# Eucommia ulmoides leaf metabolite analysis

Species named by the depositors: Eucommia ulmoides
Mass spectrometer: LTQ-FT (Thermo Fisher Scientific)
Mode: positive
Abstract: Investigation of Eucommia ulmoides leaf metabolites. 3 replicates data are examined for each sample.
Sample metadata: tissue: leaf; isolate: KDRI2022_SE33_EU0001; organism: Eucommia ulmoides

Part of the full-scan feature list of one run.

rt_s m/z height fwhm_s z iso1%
812 810.416 7.6e4 138 - -
812 621.239 3.0e4 12 1 30
812 379.039 1.6e4 38 - -
814 364.160 6.0e4 10 1 14
821 615.238 4.4e4 11 - -
821 717.259 2.8e4 13 - -
821 593.232 2.0e4 13 1 26
821 719.274 1.6e4 6 - -
823 370.119 1.7e4 19 - -
823 643.233 1.7e4 30 - -
823 712.303 1.3e4 12 - -
825 531.169 2.8e4 13 1 21
825 526.213 1.7e4 12 - -
825 637.246 1.6e4 14 - -
825 567.219 1.5e4 14 - -
825 575.209 1.4e4 24 - -
827 753.294 5.4e4 14 1 31
827 587.209 2.2e4 14 - -
827 605.220 2.0e4 14 - -
827 753.279 1.4e4 14 - -
829 629.187 4.6e4 12 1 34
831 591.197 6.7e4 14 - -
831 591.261 6.3e4 17 - -
831 511.202 6.0e4 12 1 32
831 661.225 5.5e4 13 2 66
831 541.225 4.3e4 12 1 24
831 267.095 4.0e4 37 - -
831 527.167 3.7e4 14 - -
831 488.161 3.4e4 14 2 59
831 365.164 2.9e4 12 - -
831 1232.485 2.9e4 8 - -
831 366.107 2.8e4 8 - -
831 835.348 2.5e4 8 - -
831 245.106 2.4e4 10 - -
831 1008.412 2.3e4 10 - -
831 244.610 1.7e4 8 - -
831 610.214 1.5e4 10 - -
833 295.623 7.4e4 13 2 24
833 509.235 6.0e4 10 1 17
833 295.626 2.9e4 15 2 35
833 956.844 1.5e4 8 - -
835 591.200 5.1e4 11 - -
835 311.114 3.3e4 9 - -
835 295.617 2.9e4 17 2 29
835 295.610 2.8e4 15 - -
835 295.612 2.6e4 15 - -
835 613.212 1.5e4 15 1 45
837 919.358 6.9e4 7 - -
837 539.171 5.5e4 22 2 83
837 366.107 4.1e4 12 - -
837 665.228 4.0e4 14 - -
837 355.134 3.0e4 7 - -
837 549.172 2.2e4 18 - -
837 885.247 2.1e4 18 2 62
837 660.272 2.0e4 10 - -
837 625.233 1.5e4 11 - -
837 745.254 1.4e4 37 - -
840 1232.428 3.4e4 20 - -
842 460.168 2.5e4 12 - -
842 297.112 1.7e4 12 - -
842 712.223 1.7e4 20 2 101
842 731.218 1.4e4 43 - -
845 603.289 7.4e4 20 1 31
845 692.277 6.6e4 48 - -
845 697.233 5.1e4 39 1 47
845 1231.424 4.4e4 20 2 108
845 355.135 4.2e4 21 - -
845 357.612 3.6e4 24 - -
845 1056.415 2.7e4 22 - -
845 357.622 2.5e4 59 2 41
845 675.236 2.4e4 16 - -
845 385.090 2.3e4 20 - -
845 315.123 2.3e4 14 - -
845 357.619 2.3e4 57 2 45
845 885.280 2.3e4 20 1 21
845 337.617 2.0e4 12 - -
845 1043.360 1.9e4 33 - -
845 231.090 1.7e4 9 - -
845 1232.930 1.6e4 22 - -
845 712.200 1.6e4 20 2 87
847 346.622 6.7e4 47 2 37
847 346.631 5.7e4 28 2 39
847 710.305 4.2e4 20 - -
847 355.144 3.7e4 18 - -
847 346.628 3.1e4 26 2 72
847 1020.394 2.4e4 44 1 41
847 1061.370 2.0e4 20 - -
847 1038.405 2.0e4 40 - -
847 495.187 1.9e4 30 - -
847 1003.368 1.9e4 46 - -
847 1021.378 1.9e4 46 1 46
847 641.235 1.8e4 20 - -
847 639.217 1.4e4 20 - -
847 236.758 1.4e4 37 - -
847 357.626 1.4e4 57 2 73
847 1366.520 1.4e4 44 1 61
849 715.260 6.8e4 20 - -
849 657.228 3.6e4 21 - -
849 715.274 1.5e4 24 - -
851 315.123 3.1e4 27 1 23
851 297.112 2.5e4 18 - -
853 346.618 1.7e4 30 - -
855 621.208 1.4e4 20 - -
857 675.237 3.3e4 10 - -
857 292.103 2.0e4 12 - -
857 231.090 1.4e4 8 - -
859 337.617 1.9e4 14 - -
859 674.267 1.8e4 44 - -
861 366.107 1.4e4 10 - -
865 357.612 2.7e4 12 - -
865 297.112 2.0e4 8 - -
865 885.782 1.8e4 18 - -
867 737.252 4.7e4 10 1 31
867 235.181 3.7e4 23 1 16
867 355.135 3.3e4 18 - -
867 355.144 2.8e4 39 - -
867 734.230 2.5e4 8 - -
867 907.293 2.4e4 10 1 29
867 1080.358 1.7e4 8 - -
867 719.241 1.7e4 12 - -
869 378.035 6.7e4 25 - -
869 759.234 3.8e4 12 1 36
869 754.279 2.8e4 12 - -
869 701.231 2.7e4 10 - -
869 347.123 1.7e4 14 - -
869 366.165 1.6e4 41 - -
869 521.166 1.4e4 8 - -
872 311.109 2.7e4 47 - -
872 385.090 2.6e4 39 - -
872 309.998 2.5e4 27 - -
872 696.269 2.4e4 49 - -
872 1101.698 1.9e4 20 1 60
872 231.090 1.6e4 16 - -
872 441.155 1.5e4 23 - -
872 357.606 1.4e4 33 - -
874 346.634 4.0e4 29 2 55
874 657.229 3.6e4 25 1 54
874 675.236 3.1e4 16 1 46
874 693.204 3.1e4 18 1 34
874 346.616 2.9e4 25 2 31
874 603.208 2.6e4 31 1 25
874 495.187 2.2e4 16 1 29
874 455.155 1.7e4 46 - -
874 346.638 1.6e4 27 - -
874 231.082 1.4e4 16 - -
876 346.631 6.5e4 23 2 31
876 473.166 5.9e4 48 1 16
876 657.254 3.7e4 51 - -
876 477.170 3.4e4 46 1 33
876 459.151 2.7e4 48 - -
876 346.150 1.9e4 44 - -
876 337.625 1.8e4 46 - -
876 293.102 1.8e4 20 - -
876 449.181 1.6e4 33 - -
878 477.161 4.6e4 46 1 23
878 311.106 3.6e4 18 - -
878 675.266 3.5e4 42 1 29
878 491.176 3.1e4 31 1 21
878 329.116 2.6e4 43 1 19
878 329.121 2.6e4 12 - -
878 337.617 2.5e4 10 - -
878 235.181 2.4e4 8 - -
878 347.124 2.1e4 16 - -
878 477.184 2.1e4 44 1 26
878 459.159 2.0e4 18 - -
878 370.110 1.9e4 59 - -
878 337.623 1.7e4 47 - -
878 805.294 1.6e4 18 - -
878 392.192 1.5e4 20 - -
878 441.154 1.5e4 12 - -
882 231.091 1.5e4 14 3 54
886 346.622 5.2e4 23 - -
888 1058.362 5.7e4 12 2 110
888 366.107 5.4e4 8 2 36
888 1231.426 4.2e4 6 2 106
888 355.135 3.8e4 10 - -
888 355.146 3.5e4 10 - -
888 308.001 3.4e4 16 - -
888 1056.415 3.4e4 12 - -
888 357.612 3.2e4 18 2 33
888 716.264 2.8e4 57 1 15
888 1061.371 2.8e4 8 1 45
888 306.124 2.8e4 10 - -
888 365.154 2.7e4 59 - -
888 613.271 2.5e4 14 - -
888 737.215 2.5e4 15 - -
888 885.246 2.3e4 8 - -
888 377.042 2.2e4 39 - -
888 521.166 2.1e4 23 - -
888 712.222 2.0e4 10 1 32
888 711.279 1.9e4 33 - -
888 712.200 1.7e4 8 2 66
888 379.039 1.4e4 31 - -
888 713.295 1.4e4 8 - -
890 907.293 5.7e4 10 2 61
890 734.230 4.6e4 8 2 56
890 305.114 4.3e4 19 - -
890 1080.357 3.8e4 10 2 96
890 235.181 3.5e4 8 - -
890 539.294 2.5e4 12 - -
